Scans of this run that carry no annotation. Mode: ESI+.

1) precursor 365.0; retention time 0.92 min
strong (>30%): 304.0 305.0 274.9 183.0 293.0 288.9 256.9
medium (5-30%): 261.0 285.9 243.9 257.9 286.9 168.9 184.0 239.9 306.0 306.9 134.9 150.9 289.9 241.9 270.9 243.0 137.0 320.9 170.9 165.0 338.9

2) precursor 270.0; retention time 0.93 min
strong (>30%): 210.9 192.9 148.9 167.0
medium (5-30%): 210.0 257.0 247.0 229.0 239.0 195.9 165.0 150.9 150.9 193.9 79.0 201.0 132.9 221.0 183.0 168.9 209.0 212.9 231.0 177.9 211.9 192.0 149.9
weak (<5%): 258.0

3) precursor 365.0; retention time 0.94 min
strong (>30%): 305.0 304.0 274.9 293.0 183.0 243.9 256.9 285.9
medium (5-30%): 261.0 288.9 286.9 184.0 168.9 257.9 150.9 165.0 134.9 303.0 153.0 170.9 276.0 338.9 213.0 270.9 243.0 137.0 306.9 214.9

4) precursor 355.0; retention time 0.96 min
strong (>30%): 295.0 251.0 233.0
medium (5-30%): 214.9 280.0 136.9 277.0 233.0 196.9 296.0 118.9 235.0 172.9 154.9 297.0
weak (<5%): 218.9 216.9 252.0 167.9 253.0 137.0 195.0 281.0

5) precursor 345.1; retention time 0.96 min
strong (>30%): 183.0
medium (5-30%): 165.0 210.9 192.9 288.0 208.9 184.0 148.9 247.0 272.9 137.0 190.9 109.0 269.9 85.0 227.9
weak (<5%): 275.0 229.0 163.0 127.0 105.0 185.0 168.9 215.0 241.9 287.0 294.9 171.0

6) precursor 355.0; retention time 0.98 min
strong (>30%): 295.0 251.0 214.9
medium (5-30%): 233.0 196.9 136.9 233.0 280.0 118.9 154.9 277.0 296.0 172.9 235.0 297.0 216.9 195.0
weak (<5%): 218.9 156.9 137.0 215.9 149.9 253.0 186.0 167.9 252.0 159.0 79.0

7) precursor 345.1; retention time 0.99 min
strong (>30%): 183.0 210.9 288.0
medium (5-30%): 165.0 192.9 269.9 227.9 184.0 272.9 137.0 190.9 241.9 247.0 275.0 148.9 268.9 134.9 223.9 167.0 208.9 226.9
weak (<5%): 163.0 204.0 145.0 109.0 105.0 209.9 231.0

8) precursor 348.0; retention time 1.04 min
strong (>30%): 288.0 210.9 269.9 272.9 192.9
medium (5-30%): 227.9 241.9 268.9 289.0 223.9 290.9 294.9 276.9 212.9 167.0 226.9 148.9 211.9 270.9 254.9 286.0 273.9 150.9 290.0
weak (<5%): 183.0 247.0 228.9 322.9

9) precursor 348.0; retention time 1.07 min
strong (>30%): 288.0 269.9 272.9 227.9 210.9
medium (5-30%): 192.9 241.9 223.9 268.9 289.0 226.9 290.9 294.9 276.9 270.9 286.0 167.0 254.9 290.0 304.9 148.9 229.0
weak (<5%): 244.9 209.9 286.9 208.9 273.9 274.9

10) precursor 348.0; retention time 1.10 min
strong (>30%): 288.0 269.9 272.9 227.9
medium (5-30%): 210.9 241.9 223.9 289.0 192.9 226.9 268.9 290.9 254.9 270.9 294.9 276.9 290.0 286.0 148.9 208.9
weak (<5%): 209.9 273.9 304.9 267.9 322.9 246.0 228.9 167.0

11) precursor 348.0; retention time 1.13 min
strong (>30%): 288.0 269.9 272.9 227.9
medium (5-30%): 241.9 210.9 289.0 223.9 268.9 226.9 290.9 294.9 254.9 209.9 192.9 276.9 270.9 286.0 290.0
weak (<5%): 228.9 322.9 208.9 304.9 245.0 166.9 273.9 267.9 287.0

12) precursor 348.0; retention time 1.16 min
strong (>30%): 288.0 269.9 272.9 227.9
medium (5-30%): 241.9 223.9 289.0 268.9 226.9 290.9 210.9 209.9 294.9 254.9 270.9 276.9 208.9 290.0 228.9 286.0
weak (<5%): 304.9 322.9 192.9 287.0 273.9 268.0 274.9 271.9

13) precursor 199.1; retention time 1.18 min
strong (>30%): 184.0 199.1
medium (5-30%): 185.0 157.0 158.0 131.0
weak (<5%): 182.0 156.0 130.0 183.0

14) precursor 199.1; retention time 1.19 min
strong (>30%): 184.0 199.1
medium (5-30%): 185.0 157.0 131.0 158.0
weak (<5%): 182.0 156.0 130.0

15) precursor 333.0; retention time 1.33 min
strong (>30%): 195.0 213.0 177.0 98.9 231.0 116.9
medium (5-30%): 197.9 216.0 135.0 153.0 101.9 179.9 273.0 119.9 149.0 291.0 197.0 255.0 196.0
weak (<5%): 137.9 210.9 179.0 215.0 155.9 249.0 212.9 214.0 212.0

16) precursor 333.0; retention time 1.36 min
strong (>30%): 195.0 213.0 177.0 98.9 231.0
medium (5-30%): 116.9 216.0 197.9 135.0 101.9 153.0 179.9 273.0 119.9 149.0 210.9
weak (<5%): 291.0 196.0 197.0 137.9 255.0 214.0 211.9 212.9 232.0 155.9 192.9

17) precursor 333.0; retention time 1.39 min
strong (>30%): 195.0 213.0 177.0 98.9
medium (5-30%): 116.9 216.0 231.0 197.9 135.0 101.9 153.0 179.9 149.0 255.0
weak (<5%): 119.9 196.0 210.9 197.0 273.0 291.0 155.9 214.0 150.9 137.9 179.0 232.0 249.0 211.9

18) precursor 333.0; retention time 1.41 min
strong (>30%): 195.0 213.0 98.9 177.0 116.9 216.0
medium (5-30%): 197.9 135.0 231.0 153.0 179.9 101.9 119.9 210.9
weak (<5%): 255.0 196.0 149.0 214.0 178.0 192.9 291.0 273.0 197.0 155.9 211.9 137.9 193.9 212.9

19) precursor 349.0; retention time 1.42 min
strong (>30%): 210.9 288.0 192.9 289.0
medium (5-30%): 272.9 269.9 227.9 150.9 277.0 217.0 148.9 271.0 241.9 166.9 168.9 259.0 245.0 212.9 243.9 211.9 209.0 199.1 290.0 226.9 185.9 198.9 194.9 196.9

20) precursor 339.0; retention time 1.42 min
strong (>30%): 279.0
medium (5-30%): 235.0 216.0 159.0 261.0 264.0 197.9 280.0 101.9 201.0 179.9 221.0 219.0 218.0
weak (<5%): 281.0 217.0 201.9 217.0 199.9 121.0 119.9 220.0 137.9 141.0 180.9 183.0 199.0 234.0

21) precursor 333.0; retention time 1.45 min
strong (>30%): 195.0 98.9 213.0 177.0 116.9
medium (5-30%): 135.0 216.0 197.9 153.0 231.0 179.9 101.9 255.0 196.0
weak (<5%): 197.0 210.9 119.9 214.0 137.9 211.9 149.0 179.0 192.9 155.9 215.0 273.0 150.9 212.9

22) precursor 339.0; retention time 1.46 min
strong (>30%): 279.0 216.0
medium (5-30%): 197.9 264.0 159.0 261.0 235.0 101.9 201.0 280.0 218.0 183.0 221.0 137.9 220.0 217.0 179.9 119.9 281.0 199.0 199.9
weak (<5%): 180.9 181.9 219.0 217.0 155.9 199.1 204.0

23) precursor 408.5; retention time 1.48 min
strong (>30%): 291.0 273.0 231.0
medium (5-30%): 330.0 255.0 213.0 199.1 270.0 288.0 210.9 292.0 289.0 333.0 287.0 195.0
weak (<5%): 274.0 249.0 253.0 271.0 226.0 192.9 272.0 251.9 220.0 232.0 290.0 331.0 155.0

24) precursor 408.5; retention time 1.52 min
strong (>30%): 291.0 273.0 231.0 330.0
medium (5-30%): 255.0 287.0 213.0 289.0 199.1 331.0 333.0 288.0 121.0 271.0 220.0 292.0 210.9 232.0 226.0 195.0
weak (<5%): 153.0 177.0 249.0 200.1 293.0 273.9 287.9 332.9

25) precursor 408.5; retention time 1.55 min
strong (>30%): 291.0 273.0 231.0
medium (5-30%): 330.0 213.0 199.1 287.0 255.0 333.0 220.0 288.0 292.0 271.0 332.0 210.9
weak (<5%): 289.0 270.0 351.0 192.9 273.0 136.9 237.0 232.0 274.0 221.0 195.0

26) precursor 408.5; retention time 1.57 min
strong (>30%): 291.0 273.0 231.0
medium (5-30%): 287.0 213.0 330.0 289.0 199.1 288.0 255.0 195.0 249.0 226.0 271.0 333.0 210.9 220.5 220.0 177.0 307.5
weak (<5%): 98.9 351.0 270.0 331.0 212.9

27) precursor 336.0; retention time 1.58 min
strong (>30%): 216.0 197.9 179.9 101.9
medium (5-30%): 195.0 119.9 98.9 177.0 116.9 279.0 137.9 213.0 197.0 196.0 135.0 155.9 153.0 258.0 276.0 215.0
weak (<5%): 199.0 199.9 179.0 218.0 264.0 201.0 214.0 159.0

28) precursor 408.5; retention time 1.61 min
strong (>30%): 291.0 273.0 231.0
medium (5-30%): 330.0 213.0 255.0 288.0 333.0 199.1 289.0 195.0 292.0 210.9 287.0 270.0
weak (<5%): 274.0 331.0 121.0 237.0 234.9 249.0 271.0 173.0 224.0 290.0 271.0 226.0 216.0

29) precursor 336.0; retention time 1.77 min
strong (>30%): 216.0 197.9 101.9 179.9
medium (5-30%): 195.0 119.9 98.9 137.9 116.9 135.0 213.0 177.0 155.9 196.0 197.0 218.0
weak (<5%): 199.0 217.0 153.0 214.0 179.0 178.0 199.9 276.0 215.0 258.0 200.9 182.9

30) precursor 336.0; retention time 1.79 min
strong (>30%): 216.0 197.9 179.9 101.9
medium (5-30%): 195.0 98.9 119.9 116.9 177.0 213.0 137.9 155.9 197.0 135.0 258.0 196.0 215.0 218.0 153.0
weak (<5%): 199.0 179.0 214.0 200.9 217.0 178.0 182.9 276.0 201.0

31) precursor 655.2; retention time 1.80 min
strong (>30%): 331.1
medium (5-30%): 332.1 493.1 199.1
weak (<5%): 333.1 494.1

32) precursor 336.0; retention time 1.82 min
strong (>30%): 216.0 197.9 179.9 101.9
medium (5-30%): 195.0 98.9 116.9 177.0 119.9 137.9 155.9 197.0 213.0 135.0 196.0 153.0 258.0 214.0
weak (<5%): 218.0 201.0 179.0 215.0 199.9 164.9 182.9 276.0 234.0 178.0

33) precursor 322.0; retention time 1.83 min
strong (>30%): 186.9 246.9 184.9 168.9
medium (5-30%): 287.0 200.0 204.9 162.9 242.0 182.0 199.0 171.9 244.9 202.0 201.9 181.0 181.0 201.0 244.9 263.0 237.0 261.0 202.9 288.0 165.9 150.9 198.0

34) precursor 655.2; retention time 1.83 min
strong (>30%): 331.1
medium (5-30%): 332.1 493.1 199.1
weak (<5%): 494.1 333.1

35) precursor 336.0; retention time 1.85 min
strong (>30%): 216.0 197.9 179.9 101.9
medium (5-30%): 195.0 98.9 177.0 119.9 116.9 213.0 155.9 135.0 197.0 137.9 196.0 178.0 218.0
weak (<5%): 258.0 276.0 215.0 153.0 217.0 199.0 214.0 179.0 201.0

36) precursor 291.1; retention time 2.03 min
strong (>30%): 139.0 123.0 147.0
medium (5-30%): 161.0 207.0 179.0 165.0 140.0 119.0 143.0 189.0
weak (<5%): 124.0 148.0 170.9 111.0 151.0 162.0 163.0 105.0 166.9 95.0 208.0 127.0 137.0

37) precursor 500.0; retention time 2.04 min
strong (>30%): 302.0 284.0 344.0
medium (5-30%): 285.0 303.0 345.0 440.0 255.0 237.9 273.0 362.0 300.0 282.0 363.0 304.0
weak (<5%): 315.0 342.0 422.0 286.0 256.0 441.0 301.0 239.9 287.0 241.0 283.0 133.0 213.0

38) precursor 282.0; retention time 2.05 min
strong (>30%): 139.0 146.0 155.0 176.0 245.0 227.0
medium (5-30%): 241.0 125.0 79.0 215.0 179.0 197.0 209.0 116.0 273.0 200.1 147.5 257.0 117.5 231.0 147.0 239.0 213.0 191.0 199.1 259.0 140.0 243.0

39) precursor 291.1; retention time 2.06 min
strong (>30%): 139.0 123.0 147.0
medium (5-30%): 161.0 207.0 140.0 179.0 119.0 165.0 143.0 189.0
weak (<5%): 124.0 137.0 111.0 177.0 148.0 115.0

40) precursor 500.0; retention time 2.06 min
strong (>30%): 284.0 302.0 344.0
medium (5-30%): 255.0 285.0 303.0 237.9 345.0 440.0 362.0 273.0 286.0 282.0 300.0 239.9 241.0 286.9
weak (<5%): 304.0 422.0 342.0 283.0 315.0 346.0 441.0 213.0 256.0 242.0 363.0

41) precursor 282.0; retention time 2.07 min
strong (>30%): 139.0 146.0 245.0 155.0 79.0 176.0
medium (5-30%): 227.0 215.0 125.0 147.5 116.0 197.0 241.0 209.0 239.0 273.0 231.0 123.0 117.5 179.0 200.1 213.0 146.5 140.0 259.0 155.5 151.0 213.0

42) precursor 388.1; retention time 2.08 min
strong (>30%): 139.0 248.9 347.0
medium (5-30%): 365.0 287.0 188.9 176.0 170.9 155.0 206.0 305.0 136.9 250.9 152.9 79.0 230.9 146.0 329.0 172.9 245.0 155.0 215.0 190.9 140.0 173.0 213.0 321.1 291.0

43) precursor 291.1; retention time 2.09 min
strong (>30%): 139.0 123.0 147.0
medium (5-30%): 161.0 207.0 119.0 165.0 140.0 179.0 124.0 189.0 143.0
weak (<5%): 111.0 151.0 177.0 133.0 170.9 163.0 148.0 137.0 208.0

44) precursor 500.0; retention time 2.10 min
strong (>30%): 284.0 302.0 344.0
medium (5-30%): 285.0 303.0 255.0 345.0 440.0 273.0 237.9 304.0 282.0 362.0 300.0 286.9
weak (<5%): 315.0 286.0 342.0 301.0 239.9 212.0 422.0 256.0 363.0

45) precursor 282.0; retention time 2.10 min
strong (>30%): 139.0 146.0 125.0
medium (5-30%): 155.0 79.0 227.0 176.0 245.0 116.0 147.5 197.0 179.0 273.0 215.0 231.0 241.0 140.0 209.0 243.0 117.5 239.0 257.0 200.1 191.0 223.0 134.9 213.0 225.0

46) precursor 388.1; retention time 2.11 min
strong (>30%): 139.0 287.0
medium (5-30%): 365.0 347.0 248.9 170.9 206.0 176.0 152.9 155.0 79.0 305.0 188.9 330.0 250.9 230.9 140.0 291.0 245.0 146.0 136.9 197.0 190.9 227.0 257.0 215.0 172.9 267.0

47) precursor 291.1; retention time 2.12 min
strong (>30%): 139.0 123.0 147.0
medium (5-30%): 161.0 207.0 165.0 119.0 179.0 140.0 143.0
weak (<5%): 124.0 189.0 148.0 177.0 111.0 163.0 133.0 170.9

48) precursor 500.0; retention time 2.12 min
strong (>30%): 302.0 284.0 344.0
medium (5-30%): 255.0 285.0 303.0 345.0 440.0 237.9 362.0 273.0 300.0 282.0 286.0 304.0
weak (<5%): 301.0 283.0 315.0 422.0 287.0 256.0 213.0 240.0 342.0 346.0 316.0 441.0 257.0

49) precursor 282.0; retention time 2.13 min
strong (>30%): 139.0 146.0 227.0 155.0
medium (5-30%): 79.0 245.0 176.0 241.0 125.0 116.0 215.0 197.0 179.0 273.0 231.0 209.0 147.5 243.0 140.0 200.1 191.0 225.0 213.0 255.0 257.0 117.5 123.0 155.5

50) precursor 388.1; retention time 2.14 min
strong (>30%): 139.0 287.0
medium (5-30%): 248.9 347.0 365.0 330.0 206.0 176.0 188.9 170.9 250.9 305.0 140.0 291.0 230.9 155.0 79.0 155.0 245.0 312.0 213.0 204.0 331.0 190.9 267.0 269.0 215.0 227.0

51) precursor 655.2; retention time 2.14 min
strong (>30%): 331.1
medium (5-30%): 332.1 493.1
weak (<5%): 333.1 494.1

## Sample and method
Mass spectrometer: impact HD
Preparation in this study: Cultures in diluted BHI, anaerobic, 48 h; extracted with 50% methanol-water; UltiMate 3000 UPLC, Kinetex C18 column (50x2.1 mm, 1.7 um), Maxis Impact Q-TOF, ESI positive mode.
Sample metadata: material: chemical mixture standard (5 uM); run type: standard
Dataset: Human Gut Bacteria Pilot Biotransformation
